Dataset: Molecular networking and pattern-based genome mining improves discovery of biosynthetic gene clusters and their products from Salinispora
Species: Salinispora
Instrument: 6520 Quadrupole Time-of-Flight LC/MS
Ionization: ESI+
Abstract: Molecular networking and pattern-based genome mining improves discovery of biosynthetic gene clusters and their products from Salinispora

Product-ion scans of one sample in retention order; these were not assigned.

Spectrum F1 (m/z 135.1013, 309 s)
strong (>30%): 100.966 103.017
medium (5-30%): 101.001 103.049

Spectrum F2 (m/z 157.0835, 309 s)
strong (>30%): 102.047 130.064
weak (<5%): 108.996 152.030

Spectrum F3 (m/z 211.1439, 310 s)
strong (>30%): 107.084 154.068 169.074
medium (5-30%): 107.117 109.074 114.089 115.053 126.015 154.125 170.924

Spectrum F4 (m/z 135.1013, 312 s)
strong (>30%): 120.037
medium (5-30%): 117.992 119.104 120.073

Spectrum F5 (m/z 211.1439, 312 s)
strong (>30%): 106.063 114.089 134.996 139.036 154.070 183.147 195.095
medium (5-30%): 111.882 127.095 139.073

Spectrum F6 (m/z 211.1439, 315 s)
strong (>30%): 115.056 140.044 179.074 195.111 211.140
medium (5-30%): 112.045 118.927 143.058 153.064 189.795

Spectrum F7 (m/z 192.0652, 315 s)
strong (>30%): 104.052 105.048 122.963 132.073 133.051 149.049 176.073 177.043 178.039 192.063

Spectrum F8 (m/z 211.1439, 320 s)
strong (>30%): 113.943 116.064 123.081 138.125 184.151
medium (5-30%): 110.056 128.064 141.820 154.069 154.917

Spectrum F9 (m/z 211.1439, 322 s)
strong (>30%): 114.032 125.069 138.126 147.932 153.062
medium (5-30%): 123.006 125.098 134.838 180.124 201.170

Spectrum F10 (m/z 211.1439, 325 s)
strong (>30%): 103.044 115.022 124.082 127.858 154.068 156.161
medium (5-30%): 103.137 104.057 154.139 165.071

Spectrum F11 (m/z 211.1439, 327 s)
strong (>30%): 105.071 113.033 114.092 137.067 154.075 161.091
medium (5-30%): 126.085 140.863 154.110 189.105

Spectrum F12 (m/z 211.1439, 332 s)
strong (>30%): 104.050 138.128 139.132 154.069 211.141
medium (5-30%): 114.087 134.997 137.077 140.178 158.060

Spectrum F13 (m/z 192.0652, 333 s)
strong (>30%): 108.055 121.059 133.054 149.043 176.071 177.043 192.068
medium (5-30%): 104.054 117.057 150.054

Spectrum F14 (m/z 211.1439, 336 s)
strong (>30%): 130.082 137.070 138.127 153.064 211.140
medium (5-30%): 138.168 165.805 173.076 203.242 207.882

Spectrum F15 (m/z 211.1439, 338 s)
strong (>30%): 120.048 132.085 138.128 139.133 153.063 159.078
medium (5-30%): 114.092 125.954 149.105 153.096

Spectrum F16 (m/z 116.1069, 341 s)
strong (>30%): 108.353

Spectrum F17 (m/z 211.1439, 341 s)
strong (>30%): 138.124 146.024 150.041
medium (5-30%): 125.066 134.068 139.125 153.070
weak (<5%): 140.049 144.030 150.105

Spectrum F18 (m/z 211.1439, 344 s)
strong (>30%): 122.084 131.924 135.079 135.109 168.130 169.075 211.146
medium (5-30%): 125.064 128.052 138.121

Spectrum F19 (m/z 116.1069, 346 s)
strong (>30%): 110.999

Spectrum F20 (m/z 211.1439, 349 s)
strong (>30%): 110.056 115.093 125.073 137.076 138.126 140.046 166.118 177.103 193.074 211.141

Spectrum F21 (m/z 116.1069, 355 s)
strong (>30%): 116.304

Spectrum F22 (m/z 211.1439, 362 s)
strong (>30%): 103.054 114.094 120.102 126.078 149.039 183.155
medium (5-30%): 100.932 114.906 163.102 183.201

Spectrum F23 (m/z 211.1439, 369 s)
strong (>30%): 100.952 122.084 138.131 154.066 155.085 169.077
medium (5-30%): 153.103 154.096 155.130 183.156

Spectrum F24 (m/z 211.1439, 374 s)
strong (>30%): 108.081 112.023 138.126 140.047 153.059 154.067
medium (5-30%): 105.071 105.111 117.050 120.067

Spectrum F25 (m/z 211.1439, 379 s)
strong (>30%): 113.037 114.093 140.049 154.066
medium (5-30%): 108.084 110.080 126.079 138.125 139.131 183.985

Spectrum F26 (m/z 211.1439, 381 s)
strong (>30%): 109.073 114.087 138.126 141.046 154.076 168.134
medium (5-30%): 111.897 136.896 138.161 168.160

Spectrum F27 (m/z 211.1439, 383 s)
strong (>30%): 115.055 153.060 154.076 155.158 168.077
medium (5-30%): 112.022 123.090 125.072 140.132 154.117

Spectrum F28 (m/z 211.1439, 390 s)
strong (>30%): 110.058 112.025 114.090 115.050 122.057 127.081 138.128 194.117 211.147
medium (5-30%): 168.067

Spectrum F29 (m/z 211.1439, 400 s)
strong (>30%): 103.048 113.048 114.090 138.128 139.022 140.047 153.067 166.118 211.147
medium (5-30%): 103.086

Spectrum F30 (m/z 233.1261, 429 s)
strong (>30%): 119.059 124.043 128.952 178.974
medium (5-30%): 112.018 200.860
weak (<5%): 119.129 129.058 199.931
